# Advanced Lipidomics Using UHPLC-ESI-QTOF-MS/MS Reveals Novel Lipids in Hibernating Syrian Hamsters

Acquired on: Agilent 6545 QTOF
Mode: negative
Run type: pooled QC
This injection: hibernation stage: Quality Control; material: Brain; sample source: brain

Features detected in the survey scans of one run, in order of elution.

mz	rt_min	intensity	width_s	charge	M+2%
405.260	3.98	1.9e3	5	-	-
917.526	3.98	1.7e3	4	1	-
341.223	3.98	1.3e3	5	-	-
383.188	3.98	1.2e3	5	1	-
959.518	3.98	1.1e3	3	1	-
793.514	3.98	9.5e2	4	1	-
323.256	3.98	9.4e2	5	-	-
875.518	3.98	9.1e2	3	-	-
1059.774	3.98	8.9e2	2	1	-
977.773	3.98	8.0e2	2	1	-
505.229	3.98	7.9e2	4	-	-
407.221	3.98	7.6e2	4	-	-
463.243	3.98	7.6e2	4	-	-
450.245	3.98	7.6e2	3	-	-
703.573	3.98	4.2e3	5	1	23
368.241	3.98	3.5e3	5	1	-
421.298	3.98	2.2e3	6	-	-
487.261	3.98	2.1e3	5	1	35
407.281	3.98	2.1e3	8	1	-
569.265	3.98	1.9e3	5	1	47
473.264	3.98	1.5e3	4	1	-
541.368	3.98	1.0e3	3	1	-
423.226	3.98	9.5e2	4	-	-
622.515	3.98	8.3e2	5	1	-
1041.521	3.98	7.7e2	4	1	-
501.277	3.98	7.6e2	5	-	-
530.276	3.99	3.0e3	5	1	-
693.278	3.99	2.2e3	6	1	-
493.340	3.99	1.3e3	5	1	76
419.238	3.99	7.6e2	9	-	-
610.577	4.00	3.0e3	3	1	17
423.295	4.00	1.3e3	6	-	-
735.266	4.00	1.3e3	7	-	-
651.268	4.00	1.2e3	5	1	-
348.277	4.00	8.3e2	4	-	-
469.300	4.01	1.2e3	20	-	-
817.269	4.01	1.0e3	7	1	-
373.295	4.04	6.2e3	3	1	-
318.279	4.06	2.3e3	3	-	-
156.943	4.06	1.2e3	4	-	-
455.337	4.07	7.6e2	2	-	-
715.572	4.08	8.9e2	5	1	-
473.286	4.09	3.6e3	4	1	-
637.291	4.09	1.6e3	4	1	-
417.276	4.09	1.2e3	5	-	-
1230.279	4.09	8.4e2	4	-	-
719.292	4.09	8.1e2	4	1	-
407.268	4.10	4.0e3	3	1	68
555.288	4.10	2.3e3	4	1	-
491.358	4.10	2.1e3	4	-	-
717.569	4.10	1.5e3	4	1	35
120.039	4.10	1.1e3	43	-	-
375.289	4.10	9.2e2	3	-	-
405.271	4.10	7.9e2	3	-	-
619.564	4.10	7.5e2	3	-	-
394.257	4.11	1.3e3	3	-	-
172.830	4.11	1.1e3	27	-	-
729.587	4.11	8.6e2	4	-	-
412.343	4.12	4.3e3	4	1	-
228.938	4.14	1.8e3	44	-	-
265.253	4.15	3.5e3	4	1	-
369.300	4.15	1.7e3	33	-	-
623.561	4.15	1.1e3	3	1	-
433.292	4.15	1.0e3	3	-	-
432.295	4.15	7.6e2	2	-	-
375.267	4.16	2.7e3	3	1	36
385.293	4.16	1.3e3	4	-	-
595.529	4.16	9.8e2	3	-	-
339.289	4.16	9.3e2	4	-	-
715.973	4.17	1.6e3	141	-	-
401.247	4.18	7.7e2	4	-	-
667.587	4.18	2.8e3	3	1	15
437.273	4.18	1.5e3	3	1	34
508.353	4.18	7.8e2	12	-	-
403.304	4.19	3.8e3	4	1	46
423.309	4.19	2.7e3	4	1	72
395.310	4.19	1.9e3	5	1	-
419.262	4.19	1.7e3	4	1	17
477.288	4.19	1.0e3	4	1	-
534.355	4.19	1.0e3	3	-	-
402.308	4.19	9.8e2	2	-	-
188.959	4.19	9.2e2	40	-	-
470.310	4.19	7.5e2	3	-	-
422.313	4.20	8.1e2	4	-	-
266.980	4.23	7.4e2	6	-	-
521.274	4.25	1.5e3	16	1	-
1006.008	4.25	1.3e3	4	-	-
297.279	4.26	3.6e3	8	-	-
355.321	4.27	2.4e3	6	1	-
443.336	4.28	3.9e3	3	-	-
381.337	4.28	2.1e3	5	1	-
385.310	4.29	1.2e3	3	-	-
469.305	4.30	3.3e3	8	1	-
420.266	4.30	2.1e3	6	-	-
293.177	4.31	3.4e3	7	1	-
265.147	4.31	2.8e3	6	1	-
508.346	4.31	1.3e3	2	-	-
408.283	4.31	1.2e3	20	-	-
493.351	4.31	9.6e2	9	1	-
683.582	4.31	9.3e2	3	1	-
446.962	4.31	9.0e2	13	-	-
387.025	4.32	4.3e3	119	-	-
319.230	4.32	4.3e3	4	1	-
347.010	4.32	3.6e3	81	-	-
511.016	4.32	3.3e3	70	1	-
402.307	4.32	3.1e3	4	-	-
297.152	4.32	3.0e3	5	1	-
593.019	4.32	2.3e3	112	-	-
722.597	4.32	2.3e3	3	-	-
414.590	4.32	1.9e3	2	-	-
743.601	4.32	1.7e3	3	1	-
759.560	4.32	1.7e3	3	1	-
763.607	4.32	1.6e3	3	1	-
450.305	4.32	1.6e3	6	-	-
431.337	4.32	1.4e3	4	1	-
345.014	4.32	1.2e3	28	-	-
471.001	4.32	1.2e3	3	-	-
457.225	4.32	1.1e3	4	-	-
309.172	4.32	1.1e3	7	-	-
551.011	4.32	1.1e3	32	-	-
445.314	4.32	1.0e3	3	-	-
441.032	4.32	9.5e2	72	-	-
485.306	4.32	8.5e2	4	-	-
410.985	4.32	8.0e2	6	-	-
461.271	4.32	7.8e2	4	-	-
424.310	4.33	4.2e3	4	-	-
451.301	4.33	3.5e3	6	1	-
477.288	4.33	2.8e3	5	1	-
305.022	4.33	2.6e3	184	1	-
469.026	4.33	2.6e3	186	1	-
422.313	4.33	2.1e3	5	-	-
715.608	4.33	1.8e3	4	1	-
487.266	4.33	1.6e3	5	1	-
383.298	4.33	1.4e3	2	-	-
427.017	4.33	1.3e3	9	-	-
633.014	4.33	8.9e2	7	-	-
717.010	4.33	8.3e2	12	-	-
437.273	4.33	6.0e3	5	1	45
183.004	4.33	1.4e3	118	-	-
182.970	4.33	1.3e3	57	-	-
799.007	4.33	8.6e2	6	-	-
553.004	4.33	7.6e2	26	-	-
580.395	4.34	1.0e3	8	-	-
115.920	4.35	1.7e3	17	-	-
403.264	4.35	1.4e3	34	-	-
534.356	4.35	1.3e3	4	-	-
395.312	4.38	2.3e3	4	-	-
383.316	4.38	1.7e3	61	-	-
655.587	4.38	1.3e3	3	-	-
394.315	4.38	7.7e2	3	-	-
421.296	4.38	9.5e2	15	-	-
401.338	4.39	3.4e3	3	1	-
444.261	4.39	8.6e2	20	-	-
419.295	4.40	1.6e3	2	-	-
455.278	4.42	1.2e3	23	1	-
405.289	4.42	7.6e2	3	-	-
101.001	4.43	7.9e2	22	-	-
691.552	4.44	7.8e2	25	-	-
398.335	4.45	1.0e3	43	-	-
519.281	4.45	1.0e3	13	-	-
468.281	4.50	3.3e3	18	-	-
167.010	4.53	7.5e2	12	-	-
361.311	4.55	6.2e3	3	1	-
431.337	4.55	3.2e3	4	1	-
429.013	4.55	1.6e3	126	-	-
168.835	4.55	8.7e2	27	-	-
369.336	4.56	9.8e2	7	-	-
1073.008	4.56	8.5e2	3	2	-
1062.018	4.57	1.2e3	4	2	-
397.331	4.57	3.0e3	61	-	-
469.352	4.57	1.1e3	5	-	-
629.398	4.58	9.8e2	3	-	-
606.378	4.58	9.1e2	4	1	-
543.383	4.59	3.0e3	4	1	14
156.942	4.59	9.8e2	17	-	-
579.360	4.59	8.5e2	3	-	-
180.974	4.60	1.4e3	190	-	-
492.345	4.60	7.4e2	3	1	-
461.334	4.63	9.0e2	48	-	-
569.399	4.66	1.8e3	4	1	-
349.311	4.66	1.1e3	4	1	-
146.966	4.67	2.4e3	40	-	-
411.347	4.69	2.4e3	61	-	-
116.972	4.69	1.4e3	63	-	-
102.974	4.69	1.1e3	94	-	-
387.326	4.70	1.7e3	4	-	-
915.598	4.71	1.6e3	3	1	20
799.010	4.72	8.9e2	33	-	-
457.352	4.75	9.4e2	3	-	-
306.995	4.75	8.1e2	31	-	-
414.358	4.76	1.9e3	4	1	-
188.959	4.76	8.7e2	37	-	-
901.543	4.77	1.1e3	4	1	-
361.311	4.77	7.7e2	3	-	-
528.962	4.78	8.7e2	17	-	-
419.301	4.78	8.2e2	23	-	-
228.938	4.79	2.1e3	40	-	-
393.300	4.79	1.1e3	5	-	-
169.983	4.79	9.4e2	38	-	-
903.464	4.79	7.8e2	5	2	-
675.021	4.82	1.2e3	81	-	-
440.375	4.83	2.2e3	4	1	-
778.501	4.84	8.9e2	9	-	-
750.482	4.84	8.6e2	4	1	-
501.315	4.86	8.3e2	3	-	-
427.342	4.87	3.7e3	4	1	-
419.312	4.87	1.6e3	4	1	-
520.351	4.87	9.6e2	33	-	-
223.019	4.89	2.0e3	125	-	-
850.523	4.89	8.9e2	16	-	-
916.471	4.91	1.9e3	7	-	-
265.007	4.91	1.1e3	115	-	-
412.351	4.92	8.7e2	50	-	-
383.352	4.93	2.6e3	13	-	-
916.973	4.93	1.8e3	8	1	-
421.306	4.93	1.8e3	3	1	31
917.474	4.93	9.3e2	8	-	-
1105.036	4.93	8.1e2	3	2	-
865.501	4.94	3.8e3	3	1	22
551.011	4.94	1.1e3	32	-	-
384.355	4.96	7.5e2	16	-	-
336.326	4.97	7.5e2	3	-	-
1084.032	4.97	4.1e3	4	2	-
1095.022	4.97	3.1e3	5	2	-
1136.024	4.97	1.7e3	4	2	-
471.368	5.00	1.4e3	4	1	-
521.274	5.01	2.8e3	125	1	-
131.034	5.01	1.3e3	12	-	-
1156.019	5.02	1.5e3	4	2	-
1115.019	5.03	3.6e3	4	2	-
1167.009	5.03	1.2e3	4	2	-
1126.009	5.03	1.1e3	5	2	-
1197.517	5.03	8.6e2	3	1	-
1137.006	5.03	7.5e2	4	1	-
841.501	5.04	1.1e3	3	1	-
1127.012	5.04	1.0e3	4	2	-
117.018	5.04	9.8e2	19	-	-
106.989	5.04	7.9e2	16	-	-
113.023	5.04	7.7e2	12	-	-
405.338	5.08	4.0e3	3	1	-
641.571	5.08	1.5e3	4	1	-
669.603	5.08	1.4e3	4	1	-
431.336	5.08	9.0e2	5	-	-
607.421	5.09	2.7e3	5	1	-
444.261	5.09	8.0e2	16	-	-
519.347	5.10	2.3e3	38	-	-
282.954	5.12	8.6e2	85	-	-
158.974	5.13	1.3e3	86	-	-
517.297	5.17	1.3e3	20	-	-
426.366	5.17	1.2e3	46	1	-
850.581	5.17	1.1e3	4	1	-
834.584	5.18	1.2e3	4	1	-
762.507	5.18	9.4e2	7	-	-
149.978	5.19	2.7e3	167	-	-
158.938	5.20	9.0e2	16	-	-
804.517	5.21	1.0e3	9	-	-
178.944	5.21	9.8e2	16	-	-
929.517	5.21	7.6e2	4	-	-
865.501	5.22	9.5e2	3	1	-
788.522	5.23	1.2e3	15	1	-
461.361	5.23	8.7e2	5	-	-
806.987	5.23	8.7e2	179	-	-
471.279	5.24	1.7e3	102	-	-
855.501	5.26	9.3e2	6	1	-
143.991	5.27	1.9e3	27	-	-
1516.836	5.27	9.4e2	4	1	-
148.982	5.27	7.6e2	62	-	-
174.827	5.27	7.5e2	16	-	-
791.487	5.27	8.3e2	5	1	-
878.496	5.28	2.3e3	11	1	25
780.517	5.30	1.3e3	11	-	-
497.384	5.30	9.6e2	5	1	-
900.479	5.30	8.0e2	8	1	-
439.320	5.32	1.0e3	18	1	-
470.277	5.35	4.7e3	129	-	-
905.517	5.35	2.2e3	4	1	-
841.501	5.35	1.2e3	4	1	29
867.517	5.35	1.1e3	4	1	-
764.522	5.36	1.7e3	5	1	-
551.012	5.37	9.7e2	20	-	-
949.476	5.37	1.5e3	5	2	-
938.484	5.38	2.8e3	5	2	-
425.362	5.41	3.4e3	47	-	-
928.470	5.42	5.3e3	9	2	-
767.485	5.42	2.7e3	4	1	18
571.414	5.42	1.7e3	4	-	-
634.409	5.42	1.1e3	4	1	-
474.430	5.42	1.1e3	4	-	-
572.418	5.42	1.1e3	4	-	-
657.430	5.42	8.3e2	5	-	-
519.280	5.43	1.5e3	15	1	-
1040.482	5.43	1.4e3	9	-	-
1062.464	5.43	8.3e2	10	2	-
1542.850	5.44	1.9e3	5	1	44
800.935	5.44	9.7e2	4	2	-
514.323	5.44	8.5e2	80	-	-
854.497	5.44	7.8e2	12	-	-
660.425	5.47	1.3e3	5	1	-
597.430	5.48	2.2e3	5	1	-
817.501	5.48	1.8e3	4	-	-
881.516	5.48	1.4e3	5	1	-
683.446	5.48	9.7e2	5	1	-
742.537	5.50	8.0e2	5	-	-
1010.472	5.51	2.1e3	5	2	-
1051.973	5.51	1.5e3	10	2	-
818.504	5.51	9.1e2	5	-	-
468.281	5.52	5.1e3	18	-	-
999.481	5.52	2.7e3	10	2	-
1040.983	5.52	1.4e3	10	2	-
1006.008	5.52	1.4e3	166	-	-
981.465	5.52	1.2e3	4	1	-
939.463	5.52	9.9e2	4	1	-
743.485	5.52	7.5e2	4	1	-
969.471	5.52	2.3e3	5	2	-
1051.473	5.53	1.6e3	10	-	-
1021.464	5.53	1.1e3	6	2	-
172.002	5.53	8.5e2	9	-	-
376.285	5.54	2.0e3	6	-	-
187.097	5.54	1.5e3	23	-	-
941.003	5.55	5.0e3	170	-	-
459.368	5.57	1.8e3	4	1	-
820.523	5.57	3.8e3	5	1	32
226.163	5.58	7.8e2	14	-	-
485.384	5.61	1.6e3	5	1	-
764.522	5.61	1.4e3	10	-	-
375.327	5.62	8.0e2	4	-	-
793.501	5.65	2.5e3	4	1	-
167.975	5.65	1.5e3	27	-	-
102.964	5.65	1.2e3	18	-	-
185.944	5.65	7.9e2	25	-	-
734.913	5.66	2.9e3	4	2	-
819.516	5.66	1.3e3	5	-	-
439.320	5.66	1.0e3	35	-	-
715.973	5.67	1.7e3	170	-	-
775.914	5.67	8.8e2	6	2	-
352.998	5.68	1.4e3	35	-	-
798.528	5.69	1.0e3	5	1	-
169.981	5.71	7.6e2	7	-	-
782.532	5.74	1.6e3	4	1	-
468.406	5.74	1.6e3	6	1	-
807.534	5.74	1.1e3	9	-	-
769.501	5.74	8.2e2	6	1	-
1109.039	5.76	1.1e3	4	2	-
1098.047	5.77	1.3e3	5	2	-
742.538	5.78	1.1e3	5	-	-
445.368	5.78	1.1e3	4	-	-
1099.050	5.78	9.9e2	6	-	-
808.545	5.78	7.7e2	9	-	-
439.378	5.82	3.4e3	45	1	-
963.520	5.82	1.8e3	4	1	22
1045.523	5.82	1.1e3	4	1	29
551.013	5.83	1.1e3	25	-	-
1077.042	5.84	1.7e3	5	2	-
1088.032	5.85	1.3e3	5	2	-
178.944	5.86	8.1e2	19	-	-
807.503	5.87	1.4e3	7	1	-
764.522	5.87	1.3e3	6	1	-
411.383	5.87	8.8e2	29	-	-
781.530	5.88	7.9e2	6	-	-
473.385	5.90	2.4e3	4	1	-
228.938	5.90	1.9e3	23	-	-
781.477	5.90	8.1e2	5	1	-
287.993	5.90	7.8e2	7	-	-
780.528	5.91	1.9e3	5	-	-
733.549	5.92	1.5e3	5	1	-
479.371	5.92	7.8e2	6	-	-
147.004	5.93	2.3e3	171	-	-
102.931	5.93	9.6e2	63	-	-
521.381	5.94	9.0e2	5	-	-
551.011	5.95	1.0e3	15	-	-
907.533	5.96	2.9e3	5	1	19
142.019	5.97	1.2e3	12	-	-
168.835	5.97	1.1e3	25	-	-
1043.505	6.00	1.4e3	4	1	-
418.334	6.00	7.7e2	7	-	-
1021.523	6.01	6.3e3	5	1	18
1103.526	6.01	2.7e3	5	1	25
1047.517	6.01	9.1e2	5	1	-
236.078	6.02	3.8e3	242	-	-
1185.528	6.02	1.4e3	5	1	32
793.502	6.02	6.3e3	5	1	15
965.516	6.02	1.2e3	5	1	-
875.505	6.02	7.5e2	6	1	-
391.357	6.03	1.0e3	6	-	-
569.451	6.03	9.6e2	6	1	-
566.478	6.05	2.2e3	5	1	-
790.502	6.05	8.8e2	5	1	-
792.534	6.06	1.2e3	5	-	-
719.486	6.07	1.7e3	12	1	-
170.832	6.07	1.3e3	37	-	-
188.959	6.09	7.6e2	6	-	-
1129.541	6.12	1.5e3	7	-	-
804.517	6.12	2.1e3	5	1	-
936.574	6.12	1.6e3	5	1	-
449.338	6.12	1.1e3	4	-	-
807.543	6.12	8.3e2	11	-	-
451.329	6.13	1.3e3	23	1	-
1069.520	6.13	9.1e2	6	1	-
991.530	6.13	9.0e2	5	1	-
759.565	6.13	8.6e2	5	-	-
